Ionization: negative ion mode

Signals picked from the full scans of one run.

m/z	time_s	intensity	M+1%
212.840	513	4.1e0	-
482.745	513	3.0e0	-
238.878	514	1.1e1	-
270.865	515	1.1e1	-
218.833	515	9.1e0	-
178.863	515	7.1e0	-
461.237	516	1.5e1	-
129.936	516	4.1e0	-
302.794	517	1.3e1	-
262.823	517	1.2e1	-
348.823	518	3.0e0	-
142.899	519	1.1e1	-
222.832	520	8.1e0	-
475.798	521	7.1e0	-
531.090	521	6.1e0	-
774.007	521	3.0e0	-
607.142	522	8.1e0	-
118.932	522	7.1e0	-
102.937	523	1.2e1	-
671.116	523	9.1e0	-
239.866	523	5.1e0	-
146.941	524	1.4e1	-
102.945	524	1.4e1	-
579.647	524	4.1e0	-
676.113	525	1.0e1	-
465.250	525	6.1e0	-
402.809	526	6.1e0	-
136.893	527	5.1e0	-
190.887	529	1.6e1	-
484.717	532	4.1e0	-
129.936	533	9.1e0	-
112.991	533	8.1e0	-
250.946	534	1.3e1	-
187.893	534	1.3e1	-
340.865	534	9.1e0	-
146.933	535	1.1e1	-
414.753	535	3.2e0	-
113.928	536	4.8e0	-
184.893	537	9.1e0	-
134.896	537	4.1e0	-
